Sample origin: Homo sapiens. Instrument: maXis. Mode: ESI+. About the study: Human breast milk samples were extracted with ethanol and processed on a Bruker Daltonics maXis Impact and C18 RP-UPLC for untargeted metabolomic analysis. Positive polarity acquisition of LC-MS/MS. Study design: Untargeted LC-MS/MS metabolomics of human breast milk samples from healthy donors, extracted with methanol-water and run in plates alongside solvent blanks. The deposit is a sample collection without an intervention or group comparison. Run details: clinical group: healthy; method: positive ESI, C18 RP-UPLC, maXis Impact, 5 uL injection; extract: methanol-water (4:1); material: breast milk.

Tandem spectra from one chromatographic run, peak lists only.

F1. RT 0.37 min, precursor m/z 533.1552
{"masses": [173.0282, 182.0328, 191.0390, 200.0441, 261.0276, 263.0592, 272.0656, 273.0648, 279.0388, 281.0708, 321.0516, 332.0836, 344.0871, 353.0918, 362.0965, 363.0588, 363.0986, 381.0713],
 "heights": [30, 221, 340, 233, 70, 296, 394, 33, 106, 264, 107, 29, 94, 441, 999, 50, 87, 62]}

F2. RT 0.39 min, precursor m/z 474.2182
{"masses": [86.0975, 87.0974, 91.0437, 106.0350, 115.0381, 116.0324, 127.0389, 132.0720, 132.1026, 133.0842, 145.0498, 147.0544, 163.0598, 201.0487, 219.0150, 241.0752, 246.1315, 278.0563],
 "heights": [270, 23, 63, 25, 27, 23, 40, 71, 999, 62, 37, 31, 134, 30, 23, 39, 22, 24]}

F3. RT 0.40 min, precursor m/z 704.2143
{"masses": [145.0497, 163.0602, 325.1137, 353.0925, 362.0969, 363.0995, 365.1056, 366.1092],
 "heights": [35, 111, 46, 46, 275, 22, 999, 62]}

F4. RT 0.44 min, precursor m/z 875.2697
{"masses": [272.0648, 353.0904, 362.0964, 363.0994, 364.0925, 533.1545, 533.6530, 534.1561],
 "heights": [20, 52, 999, 66, 21, 127, 49, 24]}

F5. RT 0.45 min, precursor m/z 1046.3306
{"masses": [163.0590, 325.1158, 343.1240, 362.0965, 363.0964, 365.1046, 533.1547, 533.6545, 534.1583],
 "heights": [71, 60, 46, 999, 64, 162, 389, 138, 66]}

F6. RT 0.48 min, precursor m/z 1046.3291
{"masses": [145.0507, 163.0576, 325.1134, 343.1224, 362.0967, 363.0985, 365.1058, 366.1111, 533.1540, 533.6544, 534.1551],
 "heights": [35, 24, 65, 32, 999, 93, 134, 27, 528, 221, 56]}

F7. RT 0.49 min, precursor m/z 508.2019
{"masses": [85.0312, 97.0274, 103.0525, 120.0804, 121.0838, 131.0508, 138.0528, 145.0461, 149.0585, 163.0615, 166.0860, 167.0902, 279.0374, 347.0981, 365.1038, 366.1034],
 "heights": [21, 29, 32, 999, 69, 43, 23, 50, 72, 35, 594, 36, 22, 22, 129, 22]}

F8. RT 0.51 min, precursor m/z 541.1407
{"masses": [97.0288, 145.0490, 163.0611, 186.9797, 199.0277, 216.9806, 234.9874, 276.9987, 278.0086, 278.9973, 280.0492, 289.0017, 295.0117, 319.0092, 337.0197, 338.0268, 379.0327, 397.0402],
 "heights": [77, 153, 89, 74, 99, 126, 130, 999, 81, 99, 86, 267, 205, 107, 189, 100, 314, 462]}

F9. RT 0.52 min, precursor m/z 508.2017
{"masses": [85.0320, 103.0561, 120.0812, 121.0834, 131.0525, 149.0618, 163.0586, 166.0854, 166.1408, 167.0905, 191.0377, 208.1057, 263.0623, 279.0384, 345.0934, 365.1101, 366.1077],
 "heights": [23, 28, 999, 170, 23, 31, 21, 654, 23, 23, 23, 24, 24, 30, 22, 124, 25]}

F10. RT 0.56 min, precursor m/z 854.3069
{"masses": [126.0582, 138.0569, 144.0642, 163.0622, 168.0651, 186.0762, 204.0872, 205.0875, 365.1053, 366.1404, 367.1425, 508.1506, 511.1621, 512.1721, 513.1888],
 "heights": [29, 69, 25, 26, 83, 126, 525, 116, 134, 190, 43, 34, 999, 142, 56]}

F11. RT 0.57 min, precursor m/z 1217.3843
{"masses": [163.0622, 325.1112, 343.1236, 353.0923, 360.1442, 362.0962, 363.0985, 364.1004, 365.1029, 366.1333, 533.1556, 533.6564, 534.1545, 704.2082, 705.2200, 876.2843],
 "heights": [45, 78, 43, 25, 36, 999, 46, 23, 129, 25, 688, 319, 84, 80, 43, 30]}

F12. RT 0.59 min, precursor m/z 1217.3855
{"masses": [145.0495, 163.0614, 325.1132, 343.1218, 360.1478, 362.0986, 363.0994, 365.1101, 533.1555, 533.6551, 534.1559, 534.6583, 535.1649, 704.2134, 704.7225, 705.2224, 876.3045, 877.3009],
 "heights": [30, 53, 66, 80, 43, 999, 58, 150, 844, 379, 107, 50, 26, 162, 41, 56, 68, 28]}

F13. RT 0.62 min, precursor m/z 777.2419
{"masses": [264.0722, 272.0644, 276.9966, 321.0537, 337.0224, 345.0995, 353.0934, 362.0990, 397.0411, 415.0516, 433.0209, 434.0173, 435.0152, 435.1261, 435.1880, 436.1227, 437.1140, 739.1492],
 "heights": [82, 61, 170, 55, 61, 48, 162, 422, 208, 74, 251, 70, 103, 999, 48, 94, 54, 46]}

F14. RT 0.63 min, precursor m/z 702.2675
{"masses": [127.0380, 145.0494, 163.0598, 191.0390, 242.0529, 263.0593, 272.0661, 281.0716, 321.0528, 325.1140, 343.1228, 344.0844, 353.0913, 354.0949, 362.0970, 363.0974, 365.1031],
 "heights": [24, 116, 323, 33, 28, 25, 82, 68, 29, 116, 70, 45, 170, 23, 999, 51, 158]}

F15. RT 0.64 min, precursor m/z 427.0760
{"masses": [143.0085, 159.0004, 170.9956, 177.0088, 178.0110, 182.0375, 185.0127, 189.0079, 201.0104, 219.0163, 237.0269, 261.0298, 272.0650, 279.0357, 280.0425, 297.0473, 321.0484, 360.0131],
 "heights": [90, 163, 132, 156, 77, 107, 79, 187, 214, 137, 153, 999, 119, 647, 79, 237, 90, 71]}

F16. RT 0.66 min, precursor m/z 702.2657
{"masses": [127.0404, 145.0499, 163.0603, 182.0329, 263.0591, 272.0679, 281.0697, 321.0479, 325.1132, 332.0865, 343.1237, 344.0887, 353.0921, 362.0978, 363.1012, 365.1043],
 "heights": [26, 79, 278, 21, 53, 90, 46, 30, 102, 20, 31, 24, 165, 999, 49, 144]}

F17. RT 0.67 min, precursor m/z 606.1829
{"masses": [156.0313, 182.0305, 191.0401, 255.0600, 261.0295, 264.0769, 265.0663, 321.0495, 329.0380, 344.0832, 348.0099, 353.0883, 362.0969, 365.1071, 369.0706, 391.0414, 426.1249, 435.1269],
 "heights": [84, 87, 82, 99, 126, 145, 72, 101, 77, 83, 68, 105, 999, 209, 66, 68, 76, 528]}

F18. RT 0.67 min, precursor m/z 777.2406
{"masses": [272.0639, 277.0076, 295.0128, 332.0953, 337.0325, 345.0989, 353.0897, 362.0967, 363.0981, 365.1004, 379.0330, 397.0453, 415.0540, 433.0245, 435.0191, 435.1288, 436.1216, 467.0974],
 "heights": [77, 93, 62, 72, 62, 63, 181, 536, 51, 113, 75, 146, 76, 240, 201, 999, 131, 59]}

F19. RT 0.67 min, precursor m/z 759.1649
{"masses": [233.1035, 261.0262, 263.0477, 279.0399, 321.0495, 393.0742, 417.0458, 418.0558, 419.0487, 435.0578, 436.0576, 437.0498, 438.0546, 474.0694, 483.1027, 484.1035, 603.1420, 604.1503],
 "heights": [70, 374, 87, 551, 988, 126, 408, 239, 124, 370, 184, 205, 82, 70, 999, 167, 479, 107]}

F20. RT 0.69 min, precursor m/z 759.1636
{"masses": [261.0276, 279.0404, 321.0500, 322.0580, 365.1055, 374.1184, 393.0655, 417.0458, 419.0476, 420.0443, 435.0587, 437.0505, 483.1027, 484.1054, 485.1108, 603.1447, 604.1664, 723.1949],
 "heights": [215, 236, 587, 97, 50, 54, 88, 289, 79, 49, 477, 77, 999, 108, 56, 389, 70, 75]}

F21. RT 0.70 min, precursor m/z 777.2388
{"masses": [272.0729, 277.0031, 281.0676, 295.0123, 307.0076, 329.0310, 344.0776, 353.0959, 362.0966, 367.1100, 397.0447, 398.0372, 415.0464, 433.0150, 435.0180, 435.1280, 436.1281, 437.1225],
 "heights": [97, 209, 140, 84, 91, 150, 116, 157, 573, 91, 201, 71, 133, 484, 284, 999, 130, 75]}

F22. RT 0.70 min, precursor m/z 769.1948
{"masses": [170.9965, 261.0284, 279.0393, 280.0444, 287.9863, 307.0324, 321.0533, 365.1079, 393.0726, 427.0751, 428.0851, 429.0751, 455.4833, 463.0425, 483.1018, 543.1398, 603.1418, 604.1418],
 "heights": [63, 206, 346, 53, 53, 65, 486, 223, 192, 530, 52, 69, 57, 56, 999, 52, 230, 58]}

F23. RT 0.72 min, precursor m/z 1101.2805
{"masses": [321.0493, 365.1068, 417.0488, 419.0391, 423.0535, 435.0539, 437.0539, 479.0302, 483.1084, 484.1089, 543.1180, 554.1074, 603.1431, 604.1463, 723.1920, 759.1562, 760.1640, 761.1630],
 "heights": [105, 151, 128, 93, 52, 191, 145, 95, 226, 51, 78, 50, 999, 273, 135, 527, 129, 179]}

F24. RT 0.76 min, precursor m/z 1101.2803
{"masses": [321.0485, 337.0372, 365.1058, 417.0482, 435.0505, 436.0639, 483.1015, 484.1074, 511.1675, 603.1443, 604.1451, 605.1605, 663.1783, 723.1722, 724.1768, 759.1580, 760.1673, 761.1589],
 "heights": [153, 73, 246, 365, 182, 82, 657, 129, 80, 999, 233, 71, 94, 135, 79, 522, 203, 240]}

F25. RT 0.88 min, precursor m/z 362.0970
{"masses": [127.0387, 140.9946, 145.0507, 158.9982, 163.0584, 181.0723, 182.0335, 191.0369, 200.0428, 200.9969, 203.0512, 219.0143, 242.0546, 261.0291, 272.0601, 279.0429, 305.0858, 347.0936],
 "heights": [240, 217, 254, 199, 217, 275, 649, 999, 421, 220, 339, 323, 229, 434, 199, 551, 279, 377]}

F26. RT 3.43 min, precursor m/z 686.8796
{"masses": [110.0710, 119.0823, 183.1460, 195.0781, 211.1450, 213.0882, 230.1138, 252.1096, 282.1812, 334.1854, 365.2030, 414.2362, 415.2572, 448.2301, 456.2778, 513.7925, 572.3232, 615.3615],
 "heights": [255, 533, 702, 463, 603, 203, 999, 383, 468, 296, 330, 195, 232, 605, 235, 294, 291, 225]}

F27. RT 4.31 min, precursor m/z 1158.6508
{"masses": [197.1295, 199.1814, 227.1766, 298.1758, 340.2628, 415.2548, 426.2365, 572.3298, 711.3976, 784.9434, 785.4384, 862.4761, 863.4817, 952.5321, 953.0314, 1143.6479, 1144.6497, 1158.6581],
 "heights": [310, 749, 906, 247, 340, 236, 454, 249, 323, 378, 312, 481, 306, 311, 264, 999, 554, 460]}

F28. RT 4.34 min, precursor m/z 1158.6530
{"masses": [199.1810, 200.1837, 227.1753, 356.1948, 415.2645, 729.3975, 784.9333, 785.4511, 814.9527, 862.4734, 863.4819, 866.9786, 871.4953, 937.5628, 953.0367, 1143.6486, 1144.6522, 1158.6448],
 "heights": [675, 218, 999, 185, 204, 232, 374, 196, 202, 204, 250, 199, 196, 218, 316, 845, 300, 355]}

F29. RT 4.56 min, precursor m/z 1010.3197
{"masses": [169.1320, 183.1478, 197.1294, 205.1195, 230.1169, 252.1133, 280.1667, 298.1775, 325.1854, 396.2270, 426.2350, 509.3072, 566.3268, 572.3265, 572.8385, 622.3953, 729.4059, 862.4736],
 "heights": [583, 467, 658, 658, 374, 508, 627, 442, 999, 591, 842, 595, 372, 768, 370, 432, 388, 538]}

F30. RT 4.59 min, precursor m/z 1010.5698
{"masses": [136.0753, 169.1335, 183.1480, 197.1288, 205.1198, 230.1122, 280.1649, 282.1804, 325.1866, 396.2243, 426.2359, 448.2299, 509.3092, 572.3262, 622.3900, 729.4050, 862.4774, 863.4797],
 "heights": [351, 574, 413, 629, 455, 365, 452, 304, 999, 623, 400, 400, 470, 679, 384, 357, 739, 336]}

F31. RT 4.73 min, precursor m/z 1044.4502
{"masses": [183.1493, 185.1295, 205.1191, 211.1425, 226.1189, 243.1437, 282.1847, 298.1752, 298.2140, 323.1729, 354.1793, 426.2327, 453.2482, 552.3164, 620.3774, 729.4064, 784.9573, 862.4771],
 "heights": [286, 519, 446, 400, 790, 305, 276, 491, 320, 499, 999, 314, 359, 278, 293, 320, 309, 501]}

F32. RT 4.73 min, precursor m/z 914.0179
{"masses": [159.0934, 183.1488, 185.1287, 198.1230, 205.1178, 211.1465, 226.1185, 226.1573, 233.1303, 261.1198, 323.1716, 337.1523, 354.1783, 436.2519, 453.2477, 533.2998, 620.3753, 873.5421],
 "heights": [330, 619, 514, 491, 443, 445, 831, 340, 409, 312, 745, 345, 999, 325, 524, 337, 560, 312]}

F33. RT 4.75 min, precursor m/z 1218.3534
{"masses": [169.1323, 183.1497, 185.1283, 197.1267, 205.1186, 211.1447, 226.1208, 282.1810, 298.2157, 323.1719, 354.1763, 426.2352, 572.3271, 572.8304, 784.9419, 862.4822, 1143.6483, 1144.6566],
 "heights": [357, 427, 816, 402, 421, 410, 602, 508, 370, 761, 577, 531, 616, 348, 460, 535, 999, 616]}

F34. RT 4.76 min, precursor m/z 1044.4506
{"masses": [169.1347, 185.1279, 197.1262, 205.1178, 211.1437, 226.1179, 243.1447, 282.1837, 298.2121, 323.1776, 354.1768, 426.2369, 453.2480, 552.3125, 620.3660, 810.4648, 890.0148, 905.4856],
 "heights": [290, 253, 477, 224, 234, 504, 262, 338, 321, 426, 999, 292, 359, 267, 258, 211, 240, 272]}

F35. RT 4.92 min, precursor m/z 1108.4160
{"masses": [115.0875, 183.1489, 211.1441, 226.1188, 227.1217, 345.1767, 346.1787, 408.2549, 436.2538, 437.2610, 452.2860, 470.2390, 555.3124, 556.3126, 598.3063, 697.3671, 780.4202, 781.4322],
 "heights": [61, 132, 55, 475, 53, 999, 169, 85, 281, 104, 55, 55, 122, 68, 78, 62, 213, 91]}

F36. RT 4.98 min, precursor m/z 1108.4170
{"masses": [183.1489, 198.1252, 211.1428, 226.1190, 230.1153, 327.1712, 328.1512, 345.1775, 346.1801, 408.2596, 436.2554, 437.2632, 470.2388, 555.3200, 640.3746, 697.3718, 780.4265, 781.4309],
 "heights": [185, 108, 125, 588, 93, 83, 104, 999, 199, 114, 374, 138, 79, 133, 74, 84, 234, 115]}

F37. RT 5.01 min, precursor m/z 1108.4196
{"masses": [183.1518, 211.1454, 226.1185, 227.1149, 248.1248, 323.1797, 339.1941, 345.1778, 346.1838, 436.2630, 437.2625, 507.2281, 555.3126, 598.3011, 640.3768, 662.4402, 780.4163, 850.9791],
 "heights": [231, 183, 581, 98, 97, 118, 89, 999, 181, 216, 133, 147, 207, 114, 83, 84, 259, 83]}

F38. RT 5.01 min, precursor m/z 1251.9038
{"masses": [226.1193, 227.1225, 323.1755, 324.1715, 327.1704, 341.1808, 342.1851, 345.1719, 408.2601, 436.2586, 437.2566, 438.2350, 439.2370, 440.2459, 511.2871, 624.3785, 1059.6107, 1190.6478],
 "heights": [278, 55, 116, 73, 60, 60, 55, 71, 57, 194, 74, 999, 219, 67, 93, 106, 75, 61]}

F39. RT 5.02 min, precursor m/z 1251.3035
{"masses": [211.1444, 226.1192, 323.1698, 341.1838, 345.1745, 388.1598, 436.2502, 438.2366, 439.2378, 440.2478, 483.3093, 487.2688, 511.2879, 551.3214, 624.3683, 697.3633, 1059.6123, 1061.6008],
 "heights": [73, 215, 204, 106, 102, 64, 140, 999, 190, 112, 67, 97, 113, 65, 104, 74, 122, 79]}

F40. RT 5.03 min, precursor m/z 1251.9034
{"masses": [183.1508, 226.1201, 227.1247, 323.1744, 324.1727, 341.1812, 436.2639, 438.2359, 439.2397, 444.2309, 470.2415, 511.2900, 512.2906, 598.2969, 624.3685, 801.6833, 1190.1637, 1190.9296],
 "heights": [55, 147, 55, 139, 113, 89, 198, 999, 153, 63, 73, 75, 63, 80, 106, 88, 73, 64]}

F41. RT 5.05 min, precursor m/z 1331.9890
{"masses": [183.1453, 197.1321, 226.1193, 231.1109, 248.1269, 310.2130, 323.1751, 327.1611, 328.1665, 345.1763, 346.1847, 347.1786, 436.2589, 540.3182, 555.3155, 755.4483, 780.4271, 781.4269],
 "heights": [65, 75, 554, 80, 92, 75, 124, 91, 80, 999, 219, 76, 260, 76, 224, 70, 319, 214]}

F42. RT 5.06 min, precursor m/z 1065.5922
{"masses": [183.1482, 197.1290, 203.1201, 211.1424, 226.1194, 310.2104, 323.1682, 327.1662, 339.2002, 345.1766, 346.1749, 436.2581, 452.2811, 470.2433, 555.3174, 598.3030, 697.3688, 780.4177],
 "heights": [323, 139, 288, 185, 999, 197, 144, 191, 135, 919, 407, 455, 139, 147, 302, 203, 189, 179]}

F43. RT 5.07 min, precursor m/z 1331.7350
{"masses": [197.1304, 211.1457, 226.1185, 248.1269, 324.1719, 328.1494, 345.1774, 346.1750, 408.2653, 436.2561, 437.2544, 540.3108, 555.3111, 755.4493, 780.4205, 781.4402, 782.4324, 1133.6238],
 "heights": [63, 79, 592, 65, 67, 71, 999, 193, 81, 370, 95, 68, 181, 73, 390, 71, 69, 72]}

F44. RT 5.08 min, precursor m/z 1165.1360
{"masses": [183.1475, 226.1173, 227.1242, 268.1252, 327.1704, 339.1977, 345.1779, 346.1778, 356.1990, 371.2231, 436.2543, 437.2605, 470.2398, 511.2919, 535.3303, 555.3129, 598.3039, 624.3735],
 "heights": [84, 449, 105, 99, 99, 87, 999, 147, 92, 90, 197, 135, 100, 99, 87, 154, 90, 114]}

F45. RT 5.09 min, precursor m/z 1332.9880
{"masses": [169.1281, 203.1179, 211.1461, 226.1205, 240.0965, 242.1913, 327.1643, 328.1671, 345.1776, 346.1808, 366.1458, 399.2474, 408.2568, 436.2519, 437.2591, 555.3088, 780.4224, 781.4322],
 "heights": [79, 76, 115, 358, 82, 97, 72, 134, 999, 161, 72, 67, 104, 142, 173, 145, 289, 100]}

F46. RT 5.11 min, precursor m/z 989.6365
{"masses": [110.0737, 183.1509, 198.1245, 211.1460, 226.1187, 280.1694, 323.1741, 339.2009, 354.1786, 356.1937, 388.1625, 436.2532, 511.2886, 624.3707, 631.3794, 640.3698, 697.3725, 903.2462],
 "heights": [177, 433, 182, 412, 999, 196, 368, 338, 284, 241, 187, 330, 219, 323, 222, 335, 234, 177]}

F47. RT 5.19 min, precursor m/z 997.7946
{"masses": [169.1340, 181.0936, 183.1471, 203.1199, 211.1437, 226.1180, 268.1277, 323.1707, 327.1686, 354.1765, 359.2071, 381.2113, 399.2292, 436.2551, 511.2885, 533.3119, 624.3710, 697.3666],
 "heights": [246, 291, 727, 226, 444, 999, 242, 393, 226, 415, 211, 227, 195, 348, 342, 208, 377, 269]}

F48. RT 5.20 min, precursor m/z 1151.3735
{"masses": [183.1487, 198.1230, 203.1217, 211.1442, 226.1183, 226.1575, 310.2123, 323.1705, 327.1703, 339.2009, 354.1761, 436.2542, 507.2293, 511.2876, 533.3087, 598.3033, 836.5267, 1143.6482],
 "heights": [421, 282, 782, 422, 999, 222, 231, 345, 257, 231, 259, 330, 267, 280, 297, 277, 306, 240]}

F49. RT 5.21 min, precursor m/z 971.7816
{"masses": [155.1197, 169.1310, 183.1503, 197.1289, 203.1198, 211.1456, 212.1413, 226.1179, 243.1466, 323.1722, 327.1682, 354.1798, 436.2556, 438.3113, 511.2873, 598.2982, 624.3685, 697.3713],
 "heights": [195, 272, 554, 389, 444, 465, 196, 999, 231, 330, 241, 342, 201, 207, 234, 291, 356, 311]}

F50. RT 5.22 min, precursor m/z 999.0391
{"masses": [183.1487, 197.1265, 205.1162, 211.1427, 226.1185, 268.1301, 286.1405, 323.1705, 327.1656, 354.1779, 381.2115, 399.2276, 436.2495, 507.2247, 511.2920, 624.3684, 697.3695, 721.4241],
 "heights": [414, 141, 144, 350, 999, 314, 475, 326, 131, 221, 277, 192, 259, 140, 170, 210, 162, 136]}

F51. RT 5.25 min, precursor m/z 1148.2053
{"masses": [155.1196, 183.1483, 197.1295, 198.1255, 203.1203, 211.1456, 226.1190, 226.1538, 231.1171, 323.1735, 436.2593, 438.3039, 470.2465, 511.2857, 598.3087, 697.3740, 755.4514, 1143.6583],
 "heights": [247, 309, 185, 299, 521, 223, 999, 233, 298, 209, 248, 182, 190, 216, 217, 236, 213, 206]}

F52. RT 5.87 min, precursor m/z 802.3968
{"masses": [93.0711, 136.1253, 220.0372, 250.0498, 337.2745, 338.2795, 342.1464, 379.3322, 387.1119, 430.1082, 431.1159, 466.1327, 556.3011, 557.3083, 604.3240, 622.0152, 694.4630, 802.3994],
 "heights": [54, 42, 298, 58, 999, 168, 55, 47, 45, 81, 46, 54, 134, 97, 71, 56, 42, 88]}

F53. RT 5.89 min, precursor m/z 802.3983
{"masses": [220.0358, 226.9749, 227.0111, 250.0439, 268.0561, 280.9000, 316.8734, 337.2731, 338.2753, 369.1153, 418.9656, 431.1305, 454.4020, 507.4328, 541.8299, 556.3021, 562.0444, 590.2358],
 "heights": [218, 40, 43, 128, 53, 40, 37, 999, 153, 41, 48, 39, 37, 52, 40, 132, 40, 43]}

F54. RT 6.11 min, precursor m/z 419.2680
{"masses": [211.1001, 229.1118, 247.1216, 248.1247, 265.1328, 266.1367, 267.1384, 283.1418, 419.2662],
 "heights": [164, 186, 532, 52, 999, 141, 21, 68, 21]}

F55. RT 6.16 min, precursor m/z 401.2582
{"masses": [179.0250, 195.9446, 202.9945, 211.1092, 229.1104, 229.2623, 247.0804, 247.1202, 249.1524, 252.1304, 265.1331, 265.2437, 266.1337, 283.1423, 287.0444, 325.2023, 331.9832, 340.1602],
 "heights": [55, 87, 56, 74, 235, 64, 148, 581, 119, 55, 999, 55, 156, 165, 77, 66, 62, 55]}

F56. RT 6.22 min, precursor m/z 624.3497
{"masses": [234.0519, 337.2725, 338.2787, 393.9718, 415.9803, 455.9854, 475.9954, 477.9886, 540.0069, 541.0129, 558.0173, 622.0283],
 "heights": [42, 152, 26, 44, 24, 29, 49, 55, 134, 32, 46, 999]}

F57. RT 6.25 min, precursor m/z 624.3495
{"masses": [234.0547, 337.2737, 393.9681, 413.9760, 415.9736, 455.9906, 475.9932, 477.9906, 540.0052, 541.0101, 558.0137, 622.0292],
 "heights": [24, 74, 34, 23, 31, 48, 30, 57, 114, 27, 49, 999]}

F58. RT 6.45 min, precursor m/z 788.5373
{"masses": [156.9586, 184.0738, 239.1309, 243.1352, 257.1418, 275.1523, 293.1606, 314.1728, 376.7524, 458.2770, 511.3305, 512.3259, 542.3254, 542.3632, 543.3176, 590.3520, 603.5273, 605.5449],
 "heights": [59, 999, 67, 65, 83, 213, 162, 85, 61, 65, 185, 90, 178, 73, 85, 64, 351, 174]}

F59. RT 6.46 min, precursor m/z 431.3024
{"masses": [112.0281, 131.0016, 149.0124, 167.0224, 203.1108, 212.1178, 223.0498, 239.1342, 257.1424, 257.2104, 275.1545, 276.1594, 293.1645, 294.1971, 331.1781, 332.1788, 349.1891, 350.1919],
 "heights": [230, 188, 245, 385, 287, 108, 999, 259, 191, 61, 807, 71, 280, 183, 533, 106, 346, 108]}

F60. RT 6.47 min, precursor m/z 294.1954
{"masses": [98.9751, 100.9932, 109.1021, 112.0290, 131.0035, 149.0136, 167.0224, 167.0625, 185.0316, 209.0389, 223.0491, 230.0903, 239.1322, 257.1428, 257.2155, 258.1508, 275.1528, 276.1554],
 "heights": [142, 93, 45, 43, 225, 354, 462, 46, 43, 51, 182, 46, 148, 315, 49, 45, 999, 108]}
